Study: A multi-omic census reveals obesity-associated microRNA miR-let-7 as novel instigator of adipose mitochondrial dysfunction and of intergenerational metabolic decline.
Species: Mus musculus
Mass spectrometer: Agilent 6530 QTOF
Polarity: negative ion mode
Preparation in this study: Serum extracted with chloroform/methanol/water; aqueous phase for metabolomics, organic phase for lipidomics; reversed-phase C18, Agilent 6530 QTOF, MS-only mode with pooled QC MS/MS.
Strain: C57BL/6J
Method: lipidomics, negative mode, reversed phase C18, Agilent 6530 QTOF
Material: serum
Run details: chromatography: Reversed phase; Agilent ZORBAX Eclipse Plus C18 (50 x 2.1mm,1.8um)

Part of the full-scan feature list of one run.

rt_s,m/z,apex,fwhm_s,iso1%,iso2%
6,195.081,1.4e3,2,-,-
6,197.052,1.4e3,4,-,-
8,223.139,1.3e3,5,-,-
9,253.031,1.3e3,7,-,-
10,181.008,1.1e3,7,-,-
10,101.005,2.1e3,8,-,-
11,217.122,2.2e3,8,-,-
11,234.978,1.4e3,11,-,-
12,300.008,1.7e3,8,-,-
12,155.005,1.7e3,5,-,-
13,195.086,1.5e3,9,-,-
13,96.969,1.2e3,6,-,-
13,455.108,1.3e3,8,-,-
14,341.112,2.0e3,8,-,-
14,253.032,1.1e3,3,-,-
15,283.037,1.3e3,3,-,-
16,455.104,1.5e3,7,-,-
17,113.072,2.5e3,4,-,-
24,113.071,2.4e3,3,-,-
33,982.989,2.0e3,28,-,-
34,1341.989,1.1e3,14,-,-
39,1040.037,2.5e3,13,-,-
39,1336.756,2.1e3,12,27,-
44,1200.781,2.7e3,13,-,-
44,1472.731,1.6e3,10,-,-
44,1608.703,1.3e3,11,-,-
46,292.031,1.6e3,5,-,-
46,301.005,1.4e3,4,-,-
46,132.867,1.6e3,5,-,-
47,421.157,2.7e3,11,-,-
47,121.030,2.1e3,3,-,-
47,563.331,1.9e3,3,-,-
47,607.358,1.7e3,3,-,-
47,279.229,1.6e3,2,-,-
47,134.865,1.5e3,5,-,-
47,453.284,1.4e3,4,-,-
47,501.294,1.3e3,3,-,-
47,619.292,1.2e3,2,-,-
47,314.980,1.1e3,5,-,-
47,871.517,2.5e3,2,45,44
